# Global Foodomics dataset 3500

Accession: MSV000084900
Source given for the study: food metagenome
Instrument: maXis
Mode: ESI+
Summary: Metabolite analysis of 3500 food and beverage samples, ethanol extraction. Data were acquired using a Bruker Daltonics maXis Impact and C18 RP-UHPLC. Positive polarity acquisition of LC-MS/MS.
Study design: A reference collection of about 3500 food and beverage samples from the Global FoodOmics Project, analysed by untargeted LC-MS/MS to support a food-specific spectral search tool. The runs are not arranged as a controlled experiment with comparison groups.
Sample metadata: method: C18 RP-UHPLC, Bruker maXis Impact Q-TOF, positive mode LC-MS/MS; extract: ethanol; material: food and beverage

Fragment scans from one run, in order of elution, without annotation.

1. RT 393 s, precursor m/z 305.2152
115.0568(6)
117.0723(29)
137.0620(42)
138.0657(3)
143.0516(7)
145.0671(100)
146.0709(10)
162.0701(32)
163.0758(5)
175.0781(6)
177.0938(91)
178.0973(9)
189.0938(4)

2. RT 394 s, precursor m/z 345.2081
122.0389(11)
124.0785(18)
137.0618(100)
138.0651(30)
139.0689(7)
160.9934(7)
179.0044(7)
197.0123(4)
233.0511(26)
234.0555(12)
251.0622(44)
252.0671(20)
253.0635(3)
255.0557(5)
269.0735(17)
270.0776(5)
343.2284(5)
345.2071(48)

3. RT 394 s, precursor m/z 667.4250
137.0620(6)
278.1388(4)
342.1999(15)
342.7015(6)
345.2082(100)
346.2114(23)

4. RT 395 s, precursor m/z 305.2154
115.0567(6)
117.0723(30)
122.0386(3)
137.0621(54)
138.0657(4)
143.0515(6)
145.0672(100)
146.0709(9)
162.0703(30)
163.0754(5)
175.0782(6)
177.0938(84)
178.0974(8)
189.0941(4)

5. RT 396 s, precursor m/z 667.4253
137.0620(8)
319.1794(4)
342.2008(11)
342.7028(5)
345.2082(100)
346.2113(22)

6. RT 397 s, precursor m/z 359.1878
122.0391(2)
133.1033(3)
137.0624(24)
138.0640(6)
139.0700(2)
140.0743(4)
152.0733(3)
153.0574(4)
161.1370(2)
189.1665(5)
204.1051(3)
207.1779(3)
215.1824(3)
272.2034(3)
299.1661(37)
300.1693(4)
342.2454(3)
359.1880(100)

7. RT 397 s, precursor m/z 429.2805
130.0517(11)
180.0695(4)
189.1669(8)
192.0677(7)
209.0958(8)
210.0797(10)
210.1305(4)
215.1836(9)
293.1451(9)
294.1535(5)
344.1697(21)
345.1735(6)
358.1852(100)
359.1890(31)
360.1942(7)
366.2484(10)
411.2675(4)
412.2566(5)

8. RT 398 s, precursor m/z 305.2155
107.0887(5)
115.0567(6)
117.0723(32)
119.0879(61)
120.0917(7)
133.1037(11)
137.0621(27)
143.0521(7)
145.0676(100)
146.0707(8)
147.1194(7)
149.1349(6)
162.0706(31)
163.0752(5)
175.0779(5)
177.0941(80)
178.0977(8)
189.1668(18)

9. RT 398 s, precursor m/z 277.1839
117.0727(16)
122.0389(11)
137.0621(100)
138.0650(7)
145.0672(36)
146.0743(19)
151.0780(41)
157.0670(6)
159.0832(9)
160.0908(12)
162.0706(12)
174.1063(6)
176.0858(6)
177.0936(65)
178.0963(7)
189.0936(9)
191.1092(25)
205.1250(8)

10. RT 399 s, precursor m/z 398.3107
137.0630(4)
146.0990(8)
147.1069(5)
200.1464(5)
214.1620(13)
215.1724(6)
228.1790(4)
258.1537(13)
259.1573(4)
260.1662(6)
284.2413(14)
286.1855(16)
287.1891(4)
300.1999(4)
314.2159(14)
329.2396(14)
330.2436(4)
398.3110(100)

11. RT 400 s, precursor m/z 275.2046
136.0542(9)
137.0622(10)
145.0671(15)
146.0750(42)
147.0817(12)
151.0781(86)
159.0830(17)
160.0908(33)
161.0626(9)
162.0698(11)
165.0941(9)
174.1066(13)
176.0856(14)
177.0938(100)
189.0938(16)
190.1009(11)
191.1097(60)
205.1251(15)

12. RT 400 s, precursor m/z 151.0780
78.0501(7)
79.0565(9)
89.0415(9)
90.0489(6)
91.0572(6)
93.0368(7)
105.0363(48)
106.0416(8)
107.0516(100)
108.0577(13)
118.0433(3)
135.0461(31)
136.0537(6)
151.0778(31)

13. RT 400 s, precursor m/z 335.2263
136.0540(3)
137.0623(3)
146.0753(10)
151.0781(100)
152.0814(8)
160.0914(4)
177.0939(46)
178.0975(4)
191.1095(12)

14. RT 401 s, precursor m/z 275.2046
117.0722(8)
121.0673(7)
137.0620(20)
145.0671(14)
146.0749(40)
147.0814(10)
151.0777(84)
159.0833(10)
160.0910(27)
162.0697(11)
165.0938(7)
176.0857(12)
177.0942(100)
178.0966(9)
189.0946(6)
190.1015(8)
191.1096(55)
205.1258(8)

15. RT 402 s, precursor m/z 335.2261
121.0680(4)
136.0531(5)
137.0623(9)
146.0759(13)
151.0780(100)
152.0820(8)
160.0913(3)
177.0936(43)
178.0986(4)
191.1093(13)
335.2242(5)

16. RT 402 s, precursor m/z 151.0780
78.0489(6)
79.0573(8)
89.0427(10)
90.0498(7)
91.0569(7)
93.0359(6)
95.0509(3)
105.0364(38)
106.0428(4)
107.0520(100)
108.0557(11)
122.0386(5)
133.0282(4)
135.0457(29)
151.0780(23)

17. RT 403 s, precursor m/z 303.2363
83.0522(90)
95.0882(58)
105.0724(57)
107.0883(61)
109.1039(51)
119.0883(87)
121.1037(49)
133.1036(82)
145.1040(57)
147.1195(63)
149.1352(100)
151.1140(51)
159.1191(46)
161.1356(54)
163.1511(67)
175.1516(64)
189.1670(55)
275.2408(49)

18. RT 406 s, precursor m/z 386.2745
80.0526(4)
137.0622(5)
148.0781(35)
149.0827(4)
151.0781(23)
162.0939(7)
166.0891(100)
167.0921(10)
177.0941(14)
180.1049(8)
192.1061(4)
194.0850(4)
206.1213(5)
244.1360(4)
340.2686(7)
358.2796(11)
368.2632(9)
386.2734(29)

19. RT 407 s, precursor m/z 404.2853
136.0782(4)
148.0784(12)
166.0891(100)
167.0929(12)
180.1052(4)
182.0842(5)
189.1671(4)
192.1053(10)
206.1216(6)
215.1833(6)
230.1207(5)
232.1374(5)
244.1383(7)
248.1316(8)
358.2779(5)
368.2633(17)
386.2742(21)
387.2766(5)

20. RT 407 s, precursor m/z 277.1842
117.0727(8)
122.0390(9)
137.0621(100)
138.0654(7)
145.0669(21)
162.0715(5)
177.0941(12)

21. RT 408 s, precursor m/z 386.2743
137.0635(7)
146.0757(6)
148.0781(31)
151.0780(100)
152.0810(8)
162.0941(7)
166.0890(90)
167.0915(8)
168.0687(19)
177.0940(56)
191.1091(12)
194.0833(6)
215.1840(5)
247.1729(13)
358.2790(8)
368.2627(8)
370.2428(6)
386.2755(24)

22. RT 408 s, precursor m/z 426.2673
151.0786(4)
210.1301(3)
215.1838(4)
233.1930(3)
344.1692(21)
345.1720(4)
358.1852(96)
359.1903(30)
360.1980(4)
408.2584(5)
411.2687(3)
424.2845(3)
426.2665(100)

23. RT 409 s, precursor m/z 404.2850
123.1195(5)
135.1196(5)
136.0777(7)
137.0629(9)
148.0794(10)
166.0892(100)
167.0924(8)
180.1041(6)
182.0845(8)
192.1066(6)
194.0866(6)
206.1169(7)
230.1241(6)
244.1364(6)
248.1323(7)
368.2641(20)
369.2640(5)
386.2737(16)

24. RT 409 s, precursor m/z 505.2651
119.0885(4)
137.0624(100)
138.0646(4)
177.0597(4)
179.0733(6)
184.0754(6)
189.1674(5)
215.1856(7)
265.1609(5)
326.2499(9)
327.2554(4)
354.2455(4)
368.2653(3)
370.2440(4)
484.3224(7)
502.3304(4)
503.3200(6)
503.3925(3)

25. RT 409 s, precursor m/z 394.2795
210.1317(4)
310.1850(23)
311.1884(4)
324.2007(100)
325.2054(32)
326.2087(5)
394.2804(13)

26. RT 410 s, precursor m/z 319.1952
107.0891(4)
117.0362(19)
119.0880(6)
131.0507(4)
131.0894(4)
137.0629(16)
145.0313(98)
145.1048(4)
146.0346(8)
149.0628(22)
161.1369(3)
163.0788(3)
177.0574(100)
178.0604(6)

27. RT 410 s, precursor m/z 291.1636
117.0358(12)
122.0380(5)
137.0623(100)
138.0672(3)
141.0939(4)
143.0527(5)
145.0313(44)
146.0346(4)
149.0626(12)
160.0897(3)
176.0868(4)
177.0573(49)
178.0638(4)
191.1076(4)
241.1250(3)
291.1659(4)

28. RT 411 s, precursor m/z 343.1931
123.0466(46)
124.0785(100)
131.0521(12)
133.0691(8)
135.1165(9)
137.0630(83)
138.0647(17)
145.0660(11)
147.0451(28)
149.0640(23)
151.0770(9)
153.0579(66)
161.0635(12)
164.1093(11)
179.0733(52)
193.0884(15)
316.2626(20)
343.1941(42)

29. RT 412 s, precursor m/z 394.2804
137.0622(6)
310.1851(21)
311.1863(4)
324.2002(100)
325.2063(30)
326.2101(4)
394.2786(15)

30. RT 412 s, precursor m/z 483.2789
95.0882(5)
123.0467(100)
124.0504(9)
131.0513(10)
135.1206(5)
137.0624(18)
149.0619(70)
150.0654(9)
161.0610(5)
163.0782(23)
177.0946(7)
203.1095(20)
308.3004(27)
309.3016(9)
313.1495(10)
467.3436(6)
481.2685(12)
483.2790(58)

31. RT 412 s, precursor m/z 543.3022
137.0628(5)
147.0465(10)
153.0571(100)
154.0611(9)
161.0638(4)
179.0733(91)
180.0769(10)
189.1675(7)
193.0894(24)
194.0916(4)
207.1052(5)
215.1828(10)
233.1201(10)
310.2170(8)
368.3022(4)
373.1696(12)
524.3918(21)
525.3937(6)

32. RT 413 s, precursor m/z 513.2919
123.0468(44)
124.0499(5)
131.0524(5)
137.0620(10)
147.0471(10)
149.0624(28)
153.0574(100)
154.0608(10)
161.0630(8)
163.0776(8)
179.0734(77)
180.0759(9)
193.0892(25)
203.1098(15)
207.1048(5)
233.1211(5)
343.1594(10)
368.3008(7)

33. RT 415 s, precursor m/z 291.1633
117.0356(9)
122.0389(11)
137.0623(100)
138.0663(3)
141.0940(3)
143.0530(4)
145.0310(38)
149.0626(8)
176.0838(5)
177.0582(40)
177.0932(5)
178.0613(3)
191.1099(5)
241.1257(3)
291.1623(4)

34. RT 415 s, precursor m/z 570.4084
137.0618(5)
153.0576(2)
179.0737(3)
189.1658(4)
215.1819(7)
333.1998(3)
338.2230(11)
339.2282(3)
364.2404(5)
366.2180(3)
368.2991(2)
535.3699(6)
536.3746(3)
540.4019(3)
552.3971(23)
553.3985(8)
568.3458(3)
570.4088(100)

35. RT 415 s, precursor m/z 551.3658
135.1192(11)
137.0617(6)
189.1673(7)
203.1101(9)
215.1821(18)
273.1739(5)
319.1812(28)
320.1827(6)
331.1797(6)
345.1968(6)
350.2894(18)
351.2932(6)
357.1989(5)
396.2954(5)
533.3557(100)
534.3585(39)
535.3585(10)
551.3641(9)

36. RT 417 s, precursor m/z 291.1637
117.0365(8)
121.0688(4)
122.0397(9)
137.0625(100)
138.0665(6)
143.0521(5)
145.0315(31)
146.0752(20)
147.0801(4)
149.0624(7)
151.0772(7)
162.0687(4)
176.0882(3)
177.0586(32)
177.0939(58)
178.0972(4)
191.1106(3)
241.1253(5)

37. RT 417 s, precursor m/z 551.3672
109.1044(5)
119.0884(7)
159.1202(4)
189.1670(15)
215.1831(42)
216.1857(8)
273.1754(11)
287.1906(6)
319.1815(49)
320.1847(10)
331.1808(9)
345.1976(4)
350.2902(13)
351.2920(4)
409.2298(11)
533.3557(100)
534.3586(39)
535.3606(6)

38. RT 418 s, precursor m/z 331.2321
95.0882(10)
115.0571(5)
117.0728(29)
131.0518(8)
137.0623(35)
145.0673(100)
146.0708(10)
151.0796(4)
162.0706(31)
163.0780(17)
175.0788(5)
177.0940(88)
178.0976(9)
187.0783(9)
189.0939(4)
201.0956(4)
215.1109(4)
229.1262(5)

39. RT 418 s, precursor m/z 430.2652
133.1033(8)
137.0616(14)
149.1360(8)
167.0732(27)
189.1674(11)
192.0687(9)
193.0895(26)
210.0799(100)
211.0824(13)
215.1838(8)
224.0956(9)
236.0950(19)
250.1116(22)
274.1140(12)
288.1278(13)
292.1226(13)
412.2538(13)
430.2658(8)

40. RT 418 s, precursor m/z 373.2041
124.0787(8)
137.0618(75)
138.0662(7)
152.0736(100)
153.0728(11)
166.0910(6)
177.0578(7)
179.0741(8)
192.1075(4)
193.0907(6)
215.1837(5)
313.1837(4)
326.2525(12)
327.2558(5)
344.2669(7)
354.2480(5)
371.2260(10)
373.2030(19)

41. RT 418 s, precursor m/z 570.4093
137.0622(1)
189.1675(2)
215.1834(7)
216.1866(1)
333.1974(3)
338.2238(14)
339.2262(3)
350.2899(2)
366.2186(3)
411.2457(1)
492.3639(2)
510.3749(1)
535.3721(7)
536.3745(3)
552.3981(30)
553.4013(13)
554.4044(2)
570.4089(100)

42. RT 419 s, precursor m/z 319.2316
137.0624(6)
145.0676(4)
151.0779(13)
159.0828(4)
160.0910(41)
161.0626(11)
161.0961(6)
176.0862(82)
177.0905(10)
189.0944(7)
191.1098(100)
192.1132(11)
203.1096(4)

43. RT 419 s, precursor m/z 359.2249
95.0877(4)
119.0887(3)
121.1050(5)
133.1039(3)
137.0620(16)
138.0609(4)
145.1054(3)
151.0778(11)
152.0834(4)
153.0602(13)
159.1232(3)
179.0740(3)
193.0901(4)
203.1118(5)
231.1009(11)
247.0710(3)
349.1377(7)
359.2247(100)

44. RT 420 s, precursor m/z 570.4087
137.0625(1)
189.1674(3)
215.1822(8)
216.1855(2)
333.1975(4)
338.2238(18)
339.2271(3)
350.2904(2)
366.2196(4)
396.2948(2)
411.2463(2)
492.3658(2)
535.3705(7)
536.3741(3)
552.3983(35)
553.4006(14)
554.4043(2)
570.4086(100)

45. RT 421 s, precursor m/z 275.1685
71.0892(13)
99.0838(12)
115.0568(7)
117.0720(31)
137.0627(39)
143.0509(7)
145.0672(100)
146.0725(9)
161.0616(9)
162.0704(15)
172.0922(13)
175.0805(9)
177.0943(100)
178.0966(10)
188.0847(9)
189.0934(9)
203.1097(36)
273.1902(10)

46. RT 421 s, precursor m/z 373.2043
107.0517(58)
108.0547(4)
133.0671(28)
137.0628(26)
147.0832(18)
148.0828(5)
151.0795(6)
152.0734(28)
153.0635(4)
215.1837(6)
216.1843(5)
231.1761(4)
313.1816(34)
314.1849(8)
326.2521(8)
349.1341(5)
371.2470(4)
373.2035(100)

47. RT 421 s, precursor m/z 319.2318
131.0516(4)
131.0871(4)
137.0621(18)
145.0673(11)
149.0611(3)
151.0779(10)
159.0830(6)
160.0911(40)
161.0633(13)
161.0966(4)
163.0768(8)
170.0981(4)
176.0860(74)
177.0923(15)
189.0943(5)
191.1102(100)
192.1134(11)
203.1094(4)

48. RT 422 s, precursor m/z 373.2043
107.0520(10)
124.0787(6)
133.0677(6)
137.0626(35)
147.0834(4)
152.0738(100)
153.0764(11)
166.0890(5)
177.0583(5)
179.0751(6)
193.0902(7)
206.1242(5)
313.1852(11)
326.2527(26)
327.2578(6)
344.2647(14)
354.2485(6)
373.2043(29)

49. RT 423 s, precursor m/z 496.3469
86.0997(4)
104.1096(20)
125.0024(7)
137.0628(4)
184.0766(100)
185.0795(7)
258.1136(4)
313.2791(6)
478.3355(5)
496.3462(20)

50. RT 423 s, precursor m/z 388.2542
109.1035(6)
119.0883(27)
133.1032(10)
137.0627(16)
138.0587(9)
147.1196(8)
148.0786(13)
166.0895(34)
168.0685(100)
169.0716(9)
182.0847(8)
189.1675(35)
191.1819(9)
215.1821(11)
234.1172(6)
235.2085(8)
372.2583(9)
386.2749(8)

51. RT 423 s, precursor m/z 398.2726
131.0520(10)
137.0623(100)
138.0657(9)
145.0677(4)
163.0785(31)
164.0822(3)
177.0943(10)
190.1258(3)
218.1577(5)
261.1892(10)
262.2209(19)
263.2243(4)
398.2747(79)

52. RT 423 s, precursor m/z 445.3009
107.0879(6)
119.0892(7)
135.1197(19)
137.0624(100)
138.0658(16)
145.1036(8)
159.1194(12)
163.0780(10)
164.0810(6)
173.1350(6)
215.1832(60)
216.1870(9)
275.2057(7)
308.1319(11)
322.1493(21)
425.2780(6)
443.2932(8)
445.3001(7)

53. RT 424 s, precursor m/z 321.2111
103.0570(6)
117.0727(3)
122.0390(5)
131.0519(25)
137.0624(100)
138.0660(8)
145.0676(7)
163.0785(25)
177.0940(7)

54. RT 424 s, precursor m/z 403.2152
131.0519(11)
137.0623(100)
138.0645(14)
145.0677(6)
159.0454(6)
163.0786(37)
164.0808(6)
177.0944(12)
182.0845(13)
261.1891(10)
283.1718(6)
343.1941(16)
403.2151(73)

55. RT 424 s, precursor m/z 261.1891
103.0570(36)
115.0569(10)
117.0726(40)
122.0390(8)
131.0518(100)
131.0880(32)
132.0558(9)
137.0620(87)
144.0602(8)
145.0677(92)
146.0714(8)
147.0469(12)
151.0783(23)
159.0836(38)
163.0785(93)
177.0941(61)
191.1099(21)
261.1895(8)

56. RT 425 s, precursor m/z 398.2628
131.0519(13)
137.0625(100)
138.0655(9)
145.0676(6)
163.0785(38)
164.0817(4)
177.0941(13)
261.1894(11)

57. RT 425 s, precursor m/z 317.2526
103.0569(6)
117.0729(4)
122.0391(6)
131.0519(24)
137.0625(100)
145.0679(10)
163.0786(23)
177.0943(10)

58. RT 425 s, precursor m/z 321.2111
103.0571(6)
117.0727(3)
122.0388(5)
131.0519(25)
137.0624(100)
138.0659(8)
145.0674(7)
163.0783(23)
177.0940(6)

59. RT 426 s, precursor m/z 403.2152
131.0519(11)
137.0624(100)
138.0611(20)
145.0674(5)
159.0440(6)
163.0786(34)
164.0791(8)
177.0940(11)
178.0915(5)
182.0848(35)
208.1004(10)
222.1160(8)
261.1891(10)
264.1283(6)
283.1717(5)
343.1923(16)
384.2572(6)
403.2150(72)

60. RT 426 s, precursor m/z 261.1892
103.0577(39)
115.0572(10)
117.0723(40)
122.0388(9)
131.0519(99)
131.0880(28)
137.0627(100)
138.0655(7)
145.0677(81)
146.0714(12)
147.0461(9)
151.0787(24)
159.0828(28)
163.0779(90)
164.0793(7)
173.1001(7)
177.0941(57)
191.1096(16)

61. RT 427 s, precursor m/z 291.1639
99.0837(9)
117.0362(20)
122.0394(6)
137.0632(100)
141.0946(16)
143.0516(19)
145.0314(87)
146.0341(7)
149.0628(23)
157.0675(5)
171.0476(5)
175.0790(6)
177.0579(97)
178.0605(9)
203.0743(5)
241.1275(12)
273.1551(9)
291.1644(16)

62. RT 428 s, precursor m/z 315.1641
109.0324(13)
117.0364(19)
117.0733(5)
131.0532(5)
137.0623(27)
138.0634(4)
145.0313(84)
145.0647(10)
146.0354(7)
149.0631(18)
162.0392(4)
163.0808(5)
165.0945(12)
177.0585(100)
178.0619(6)
191.1087(4)
315.1643(22)

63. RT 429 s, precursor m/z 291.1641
99.0834(7)
115.0570(4)
117.0363(17)
137.0626(22)
141.0940(17)
143.0520(20)
145.0314(75)
146.0352(6)
149.0626(17)
157.0681(5)
171.0478(5)
175.0789(9)
177.0580(100)
178.0616(9)
203.0738(10)
241.1264(13)
273.1531(9)
291.1642(14)

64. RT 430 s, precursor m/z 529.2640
137.0624(6)
138.0679(1)
179.0747(1)
242.1194(1)
281.1194(13)
282.1249(3)
296.1077(1)
309.1145(6)
310.1186(1)
323.1296(2)
354.2897(2)
396.2639(2)
405.1368(1)
526.3406(5)
526.4289(3)
527.2485(1)
527.3319(2)
529.2633(100)

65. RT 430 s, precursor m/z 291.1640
89.0416(4)
99.0831(6)
117.0363(30)
134.0390(5)
137.0624(20)
141.0939(13)
143.0519(19)
145.0312(97)
146.0349(8)
149.0626(25)
157.0681(5)
175.0784(8)
177.0578(100)
178.0612(9)
203.0740(8)
241.1265(8)
273.1531(6)
291.1639(8)

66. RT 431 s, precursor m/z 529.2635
135.1210(11)
137.0624(100)
153.0574(51)
163.0792(28)
179.0740(60)
193.0915(15)
203.1116(9)
215.1839(12)
217.1274(11)
357.1758(11)
368.3008(13)
398.3127(9)
510.3377(22)
511.3362(10)
526.3406(30)
526.4285(11)
527.3374(12)
529.2643(54)

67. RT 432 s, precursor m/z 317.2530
103.0574(18)
117.0726(19)
122.0397(7)
131.0518(64)
131.0879(7)
133.0678(7)
137.0625(87)
138.0661(8)
145.0675(52)
146.0710(6)
151.0783(10)
159.0834(14)
163.0787(100)
164.0821(8)
177.0943(59)
178.0975(5)
191.1099(7)
317.2521(10)

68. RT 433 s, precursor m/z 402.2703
119.0883(20)
133.1032(9)
138.0577(41)
145.1046(5)
149.0983(6)
149.1352(5)
159.1198(6)
161.1358(5)
182.0846(100)
183.0881(9)
189.1673(40)
190.1699(5)
196.1012(7)
208.1011(7)
215.1834(19)
233.1942(8)
384.2599(19)
402.2697(12)

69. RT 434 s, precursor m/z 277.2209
91.0573(4)
107.0514(4)
115.0572(4)
117.0731(12)
135.0451(4)
136.0543(14)
137.0607(22)
143.0489(4)
145.0676(38)
151.0787(100)
152.0832(6)
162.0716(14)
177.0942(27)
178.0980(4)

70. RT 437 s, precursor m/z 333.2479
103.0568(19)
131.0518(100)
132.0551(8)
137.0622(12)
163.0780(17)
177.0944(3)

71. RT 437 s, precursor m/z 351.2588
103.0571(15)
131.0517(100)
132.0554(7)
137.0624(64)
138.0657(4)
155.1461(5)
163.0787(33)
177.0579(3)

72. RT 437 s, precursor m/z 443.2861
99.0841(5)
107.0879(5)
135.1197(24)
137.0625(100)
138.0658(7)
177.0567(14)
177.1303(7)
195.1408(10)
207.1404(8)
223.1113(12)
257.1938(11)
275.2049(15)
287.1458(5)
301.1562(5)
326.2530(10)
425.2762(15)
427.2910(14)
443.2847(8)

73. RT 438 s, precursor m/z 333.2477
115.0570(5)
117.0725(22)
131.0520(6)
137.0625(41)
143.0519(4)
145.0674(96)
146.0713(9)
162.0706(30)
163.0766(5)
175.0789(5)
177.0943(100)
178.0974(9)
189.0941(4)

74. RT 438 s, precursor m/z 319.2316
95.0882(33)
105.0726(44)
107.0883(41)
109.1041(31)
119.0884(88)
121.1038(38)
131.0878(30)
133.1039(74)
135.1193(30)
145.1036(45)
147.1195(57)
149.1354(66)
159.1198(46)
161.1353(28)
175.1508(29)
189.1674(100)
207.1779(35)
215.1830(66)
